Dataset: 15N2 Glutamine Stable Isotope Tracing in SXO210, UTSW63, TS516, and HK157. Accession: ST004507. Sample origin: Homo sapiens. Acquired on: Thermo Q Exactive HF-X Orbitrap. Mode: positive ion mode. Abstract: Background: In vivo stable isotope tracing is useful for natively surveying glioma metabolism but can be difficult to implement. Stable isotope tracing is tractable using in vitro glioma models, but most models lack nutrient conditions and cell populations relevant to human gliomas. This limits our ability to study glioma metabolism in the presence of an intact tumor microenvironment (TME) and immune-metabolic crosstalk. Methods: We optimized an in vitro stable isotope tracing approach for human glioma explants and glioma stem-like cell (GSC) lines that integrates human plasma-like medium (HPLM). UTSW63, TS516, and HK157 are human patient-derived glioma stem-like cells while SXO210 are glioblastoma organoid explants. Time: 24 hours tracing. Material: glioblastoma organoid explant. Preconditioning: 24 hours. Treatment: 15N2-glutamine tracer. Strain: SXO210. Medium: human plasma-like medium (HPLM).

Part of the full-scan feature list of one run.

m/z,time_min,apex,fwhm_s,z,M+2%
130.155,5.08,1.7e5,8,-,-
625.316,5.08,9.3e4,19,-,-
252.144,5.08,5.8e4,7,-,-
415.230,5.08,4.3e4,15,-,-
139.086,5.08,4.0e4,20,-,-
354.857,5.08,3.8e4,16,-,-
186.123,5.09,5.7e5,85,-,-
130.186,5.09,2.6e5,15,-,-
276.216,5.09,2.4e5,13,-,-
196.983,5.09,1.0e5,13,-,-
130.167,5.09,9.2e4,6,-,-
159.112,5.09,8.4e4,38,-,-
136.087,5.09,7.3e4,37,-,-
87.100,5.09,6.0e4,8,-,-
212.957,5.09,5.7e4,8,-,-
130.147,5.09,5.3e4,14,-,-
558.419,5.09,4.8e4,29,-,-
300.201,5.09,4.6e4,13,-,-
217.104,5.09,4.5e4,17,-,-
314.146,5.09,4.4e4,27,-,-
229.118,5.09,4.1e4,6,-,-
178.035,5.09,4.1e4,50,-,-
285.110,5.09,3.8e4,15,-,-
338.289,5.09,3.6e4,7,-,-
613.244,5.09,3.6e4,16,-,-
215.094,5.09,3.5e4,13,-,-
248.148,5.09,3.4e4,8,-,-
244.932,5.09,3.4e4,13,-,-
335.278,5.09,3.3e4,40,-,-
295.065,5.11,2.6e5,9,-,-
162.075,5.11,2.0e5,12,-,-
225.255,5.11,1.7e5,8,-,-
136.021,5.11,1.7e5,29,-,-
355.070,5.11,1.0e5,8,-,-
218.965,5.11,6.0e4,9,-,-
660.486,5.11,4.9e4,21,-,-
213.094,5.11,4.7e4,41,-,-
224.063,5.11,4.7e4,10,-,-
272.150,5.11,4.4e4,8,-,-
227.126,5.11,3.8e4,21,-,-
200.053,5.13,1.6e5,12,-,-
181.009,5.13,1.6e5,12,-,-
306.226,5.13,1.1e5,8,-,-
131.156,5.13,9.1e4,14,-,-
192.138,5.13,7.3e4,35,-,-
611.301,5.13,5.1e4,9,-,-
425.207,5.13,4.7e4,28,-,-
144.174,5.13,4.1e4,16,-,-
476.304,5.13,3.9e4,20,-,-
91.094,5.13,3.5e4,15,-,-
442.856,5.13,3.3e4,10,-,-
218.138,5.15,8.2e5,9,1,-
138.042,5.15,1.7e5,9,-,-
606.346,5.15,1.6e5,8,1,-
264.195,5.15,1.3e5,12,-,-
117.102,5.15,1.3e5,12,-,-
135.120,5.15,7.9e4,9,-,-
213.113,5.15,5.6e4,15,-,-
404.175,5.15,5.5e4,24,-,-
300.468,5.15,5.3e4,26,-,-
208.133,5.15,5.2e4,19,-,-
356.069,5.15,4.1e4,15,-,-
468.388,5.15,4.0e4,9,-,-
194.084,5.15,4.0e4,17,-,-
77.861,5.15,3.7e4,9,-,-
139.123,5.15,3.5e4,20,-,-
130.156,5.17,3.6e5,14,-,-
162.112,5.17,1.3e5,9,-,-
115.086,5.17,6.6e4,9,-,-
117.138,5.17,6.4e4,14,-,-
372.103,5.17,6.0e4,23,-,-
236.072,5.17,4.6e4,43,-,-
420.317,5.17,4.2e4,67,-,-
321.262,5.17,3.8e4,8,-,-
421.199,5.17,3.5e4,8,-,-
195.098,5.17,3.4e4,5,-,-
130.161,5.19,3.8e5,10,1,18
130.167,5.19,1.1e5,12,-,-
247.057,5.19,1.0e5,8,-,-
130.164,5.19,9.6e4,13,-,-
130.153,5.19,7.8e4,13,-,-
199.001,5.19,6.6e4,8,-,-
153.063,5.19,4.1e4,10,-,-
238.127,5.19,3.8e4,21,-,-
176.091,5.19,3.6e4,13,-,-
231.083,5.21,5.4e5,8,-,-
209.101,5.21,2.7e5,8,-,-
130.132,5.21,1.7e5,7,-,-
125.107,5.21,1.4e5,41,-,-
169.133,5.21,1.1e5,17,-,-
226.128,5.21,8.4e4,10,-,-
130.147,5.21,8.4e4,12,-,-
249.122,5.21,7.4e4,13,-,-
236.200,5.21,5.8e4,7,-,-
251.054,5.21,5.4e4,56,-,-
292.211,5.21,5.2e4,9,-,-
388.126,5.21,4.9e4,28,-,-
296.101,5.21,4.7e4,17,-,-
72.045,5.21,4.6e4,12,-,-
169.097,5.21,4.1e4,17,-,-
87.092,5.21,3.9e4,15,-,-
627.275,5.21,3.9e4,6,-,-
200.893,5.21,3.8e4,10,-,-
212.175,5.21,3.4e4,23,-,-
194.081,5.21,3.1e4,13,-,-
271.074,5.23,2.4e5,10,-,-
213.122,5.23,2.1e5,51,-,-
118.079,5.23,4.5e4,24,-,-
242.175,5.23,4.4e4,15,-,-
229.117,5.23,4.3e4,17,-,-
228.006,5.23,4.2e4,33,-,-
158.081,5.23,4.0e4,16,-,-
216.195,5.23,3.4e4,30,-,-
448.116,5.25,5.7e4,13,-,-
185.091,5.25,5.7e4,20,-,-
385.152,5.27,1.5e5,74,-,-
126.055,5.27,1.2e5,22,-,-
241.153,5.27,9.4e4,14,-,-
304.899,5.27,6.9e4,23,-,-
115.094,5.27,6.0e4,28,-,-
389.229,5.27,5.7e4,17,-,-
505.219,5.27,5.5e4,37,-,-
120.065,5.27,3.9e4,13,-,-
382.315,5.27,3.4e4,10,-,-
320.872,5.29,5.7e4,23,-,-
168.113,5.29,4.7e4,36,-,-
176.128,5.29,4.4e4,10,-,-
175.090,5.29,4.0e4,27,-,-
118.083,5.31,1.2e5,7,-,-
96.063,5.31,1.2e5,28,-,-
128.070,5.31,9.2e4,23,-,-
110.060,5.31,7.3e4,16,-,-
98.060,5.31,5.7e4,29,-,-
147.112,5.31,4.8e4,6,-,-
234.133,5.31,4.5e4,9,-,-
168.068,5.31,4.2e4,24,-,-
260.185,5.31,3.9e4,20,-,-
158.117,5.31,3.8e4,21,-,-
202.107,5.31,3.8e4,16,-,-
659.284,5.31,3.4e4,14,-,-
250.179,5.33,2.5e5,9,-,-
265.138,5.33,2.0e5,9,-,-
194.102,5.33,1.0e5,12,-,-
338.883,5.33,7.3e4,24,-,-
213.107,5.33,4.9e4,8,-,-
170.117,5.33,3.8e4,14,-,-
244.190,5.35,1.3e5,22,-,-
592.330,5.35,6.5e4,13,-,-
204.122,5.35,4.9e4,15,-,-
423.204,5.35,4.6e4,13,-,-
202.143,5.35,4.4e4,10,-,-
225.195,5.35,4.2e4,28,-,-
133.133,5.35,3.3e4,7,-,-
244.118,5.35,3.3e4,14,-,-
292.034,5.35,3.0e4,17,-,-
178.122,5.37,7.4e5,29,-,-
104.070,5.37,5.3e5,36,-,-
222.148,5.37,1.7e5,9,-,-
212.152,5.37,5.0e4,55,-,-
186.112,5.37,4.2e4,33,-,-
599.546,5.37,3.9e4,21,-,-
498.398,5.37,3.1e4,10,-,-
188.128,5.39,1.0e5,12,-,-
212.101,5.39,9.1e4,14,-,-
141.065,5.39,6.2e4,17,-,-
149.070,5.39,5.3e4,15,-,-
188.164,5.39,5.2e4,12,-,-
196.095,5.39,5.2e4,15,-,-
187.107,5.39,3.0e4,9,-,-
209.041,5.40,1.2e5,20,-,-
156.102,5.40,7.3e4,9,-,-
174.112,5.40,5.3e4,35,-,-
399.249,5.40,4.6e4,12,-,-
142.086,5.40,3.2e4,15,-,-
151.086,5.40,3.2e4,8,-,-
114.091,5.42,7.8e5,73,-,-
146.081,5.42,1.7e5,14,-,-
235.912,5.42,1.0e5,17,-,-
236.164,5.42,9.2e4,8,-,-
144.101,5.42,8.5e4,10,-,-
188.092,5.42,6.4e4,26,-,-
225.042,5.42,5.9e4,27,-,-
245.113,5.42,4.3e4,9,-,-
660.485,5.42,3.4e4,9,-,-
194.119,5.42,3.2e4,9,-,-
120.099,5.44,1.5e5,6,-,-
369.121,5.44,1.2e5,10,1,-
120.077,5.44,8.8e4,12,-,-
377.228,5.44,7.6e4,36,-,-
88.050,5.44,6.3e4,9,-,-
152.070,5.44,6.0e4,13,-,-
215.102,5.44,6.0e4,27,-,-
120.094,5.44,5.3e4,10,-,-
120.096,5.44,4.8e4,12,-,-
128.107,5.44,4.6e4,15,-,-
272.149,5.44,4.5e4,21,-,-
117.066,5.44,3.1e4,9,-,-
164.108,5.46,7.9e4,9,-,-
231.133,5.46,5.6e4,35,-,-
165.095,5.46,3.3e4,16,-,-
391.282,5.46,3.3e4,15,-,-
246.996,5.46,3.0e4,16,-,-
122.081,5.48,8.1e5,19,-,-
180.138,5.48,5.9e4,13,-,-
266.865,5.48,5.4e4,23,-,-
212.039,5.48,4.2e4,15,-,-
121.099,5.48,3.6e4,13,-,-
252.143,5.48,3.5e4,17,-,-
421.198,5.48,3.5e4,14,-,-
213.196,5.48,3.5e4,9,-,-
142.049,5.48,3.3e4,23,-,-
127.072,5.50,3.3e5,10,-,-
166.085,5.50,1.7e5,3,-,-
158.081,5.50,3.5e4,13,-,-
118.079,5.50,3.2e4,14,-,-
212.098,5.52,2.2e5,10,-,-
274.164,5.52,6.7e4,19,-,-
114.055,5.52,5.0e4,15,-,-
338.161,5.52,4.7e4,10,-,-
234.917,5.52,4.4e4,7,-,-
214.126,5.52,4.4e4,17,-,-
134.081,5.54,6.4e5,8,-,-
129.065,5.54,3.1e5,9,-,-
212.101,5.54,1.1e5,13,-,-
165.086,5.54,6.1e4,12,-,-
386.152,5.54,5.0e4,40,-,-
208.117,5.54,4.9e4,33,-,-
150.116,5.54,4.8e4,12,-,-
84.057,5.54,3.4e4,9,-,-
230.174,5.54,3.3e4,10,-,-
149.059,5.54,3.0e4,12,-,-
122.081,5.56,6.1e5,14,-,-
112.050,5.56,3.9e5,10,-,-
199.156,5.56,3.5e5,30,-,-
76.076,5.56,1.3e5,9,-,-
397.304,5.56,6.7e4,24,-,-
113.090,5.56,6.5e4,36,-,-
110.060,5.56,5.1e4,8,-,-
153.064,5.56,3.5e4,9,-,-
292.211,5.56,3.4e4,7,-,-
139.086,5.56,3.1e4,12,-,-
468.388,5.56,3.1e4,15,-,-
246.205,5.58,1.3e5,41,-,-
157.169,5.58,1.0e5,17,-,-
300.778,5.58,9.6e4,20,-,-
370.294,5.58,6.4e4,22,-,-
297.158,5.58,5.1e4,21,-,-
452.393,5.58,3.7e4,8,-,-
121.064,5.58,3.6e4,20,-,-
169.097,5.58,3.4e4,5,-,-
73.028,5.58,3.0e4,12,-,-
244.932,5.60,5.8e4,9,-,-
266.174,5.60,5.6e4,7,-,-
142.159,5.60,5.0e4,13,-,-
209.164,5.60,3.5e4,7,-,-
382.315,5.60,3.2e4,12,-,-
102.128,5.62,6.3e5,9,-,-
87.044,5.62,4.8e5,13,-,-
126.102,5.62,3.1e5,45,-,-
103.054,5.62,1.2e5,9,-,-
233.914,5.62,9.1e4,24,-,-
271.142,5.62,7.5e4,14,-,-
210.049,5.62,4.7e4,9,-,-
83.074,5.62,3.7e4,31,-,-
106.086,5.64,3.5e5,15,-,-
164.128,5.64,4.9e4,28,-,-
74.061,5.64,4.9e4,8,-,-
199.658,5.66,7.8e4,30,-,-
160.096,5.66,6.9e4,6,-,-
179.063,5.66,4.7e4,19,-,-
213.113,5.66,3.4e4,9,-,-
131.081,5.68,7.6e4,7,-,-
86.071,5.68,5.5e4,9,-,-
470.367,5.68,4.9e4,19,-,-
194.997,5.68,3.9e4,27,-,-
198.160,5.70,1.1e5,9,-,-
231.143,5.70,9.3e4,7,-,-
131.118,5.70,7.1e4,9,-,-
229.118,5.70,6.5e4,9,-,-
162.899,5.70,5.3e4,17,-,-
248.058,5.72,1.8e5,22,-,-
615.259,5.72,1.1e5,7,-,-
431.085,5.72,8.5e4,7,-,-
177.134,5.73,5.6e5,9,-,-
160.901,5.73,4.9e5,24,-,-
146.980,5.73,4.0e5,37,-,-
300.276,5.73,2.6e5,37,-,-
225.252,5.73,2.5e5,10,-,-
188.128,5.73,1.3e5,8,-,-
114.073,5.73,1.3e5,14,-,-
414.320,5.73,1.3e5,8,-,-
334.221,5.73,1.1e5,7,-,-
127.086,5.73,5.1e4,6,-,-
199.180,5.75,4.0e5,9,-,-
136.096,5.75,3.5e5,6,-,-
463.145,5.75,3.2e5,67,-,-
176.139,5.75,3.1e5,9,-,-
140.068,5.75,2.1e5,13,-,-
232.144,5.75,1.9e5,12,-,-
130.122,5.75,1.8e5,16,-,-
372.100,5.75,1.5e5,7,-,-
205.120,5.75,1.4e5,6,-,-
144.927,5.77,7.7e5,12,-,-
156.042,5.77,2.9e5,8,-,-
149.023,5.77,2.8e5,13,-,-
105.042,5.77,2.1e5,20,-,-
373.097,5.77,1.5e5,7,-,-
170.096,5.77,8.6e4,7,-,-
269.087,5.79,8.2e5,12,-,-
104.107,5.79,7.2e5,5,-,-
109.076,5.79,1.6e5,50,-,-
199.107,5.79,1.1e5,6,-,-
166.122,5.81,3.8e5,8,-,-
72.081,5.81,3.0e5,12,-,-
166.107,5.81,2.3e5,13,-,-
313.051,5.81,2.2e5,7,-,-
235.201,5.81,2.1e5,8,-,-
369.121,5.81,1.7e5,27,-,-
322.077,5.81,8.4e4,15,-,-
77.838,5.81,8.3e4,10,-,-
225.254,5.83,5.8e5,10,-,-
204.994,5.83,4.4e5,12,-,-
185.164,5.83,3.5e5,8,-,-
155.053,5.83,2.8e5,6,-,-
447.115,5.83,2.5e5,18,-,-
446.118,5.83,2.3e5,79,-,-
113.107,5.83,1.8e5,15,-,-
355.069,5.83,1.7e5,23,-,-
419.313,5.83,1.5e5,93,-,-
300.469,5.83,1.4e5,15,-,-
77.816,5.83,1.3e5,17,-,-
262.110,5.83,1.2e5,22,-,-
77.872,5.83,8.5e4,15,-,-
161.133,5.85,4.4e5,9,-,-
117.785,5.85,3.1e5,7,-,-
313.142,5.85,1.9e5,13,-,-
175.089,5.85,9.5e4,12,-,-
429.087,5.87,3.7e5,16,1,-
402.178,5.87,3.3e5,23,-,-
295.102,5.87,2.3e5,10,-,-
464.142,5.87,2.3e5,18,-,-
116.107,5.87,1.8e5,21,-,-
117.770,5.87,1.2e5,9,-,-
220.117,5.89,2.5e5,8,-,-
223.063,5.89,2.4e5,25,-,-
385.152,5.89,2.3e5,6,-,-
187.126,5.89,2.2e5,85,-,-
239.094,5.89,1.8e5,44,-,-
311.134,5.89,1.3e5,15,-,-
123.079,5.89,1.1e5,17,-,-
332.330,5.93,3.1e5,14,-,-
123.055,5.93,1.5e5,20,-,-
89.079,5.93,8.2e4,8,-,-
116.070,5.95,1.9e5,16,-,-
102.055,5.95,1.6e5,15,-,-
101.107,5.95,1.2e5,23,-,-
199.107,5.95,7.0e4,8,-,-
139.086,5.95,6.5e4,8,-,-
108.080,5.95,6.2e4,7,-,-
77.805,5.95,4.9e4,7,-,-
107.966,5.97,3.2e5,10,-,-
114.073,5.97,1.3e5,9,-,-
148.096,5.97,9.9e4,9,-,-
124.039,5.97,9.1e4,7,-,-
179.063,5.97,4.7e4,6,-,-
111.091,5.98,4.8e5,13,-,-
123.940,5.98,2.3e5,10,-,-
139.914,5.98,1.9e5,7,-,-
161.164,6.00,2.3e5,21,-,-
208.918,6.00,1.3e5,6,-,-
97.039,6.00,1.1e5,13,-,-
130.086,6.00,8.8e4,11,-,-
152.107,6.00,8.2e4,7,-,-
155.081,6.00,7.4e4,6,-,-
335.105,6.00,7.1e4,8,-,-
99.091,6.00,5.4e4,6,-,-
148.993,6.00,5.2e4,6,-,-
162.112,6.00,5.0e4,7,-,-
224.891,6.00,4.6e4,6,-,-
193.001,6.00,4.1e4,9,-,-
189.969,6.00,4.0e4,6,-,-
404.175,6.00,3.9e4,9,-,-
167.081,6.00,3.2e4,16,-,-
140.001,6.02,3.3e5,10,-,-
248.148,6.02,2.7e5,8,-,-
133.133,6.02,1.4e5,10,-,-
89.071,6.02,8.8e4,15,-,-
160.096,6.02,8.7e4,15,-,-
309.869,6.02,7.6e4,7,-,-
192.943,6.02,6.5e4,7,-,-
293.895,6.02,6.5e4,5,-,-
133.105,6.02,6.4e4,5,-,-
233.914,6.02,4.3e4,6,-,-
76.076,6.02,3.6e4,14,-,-
382.043,6.04,4.8e4,7,-,-
110.060,6.04,4.4e4,34,-,-
335.027,6.04,3.8e4,11,-,-
305.890,6.04,3.2e4,5,-,-
215.102,6.04,3.0e4,12,-,-
165.050,6.06,3.7e5,14,-,-
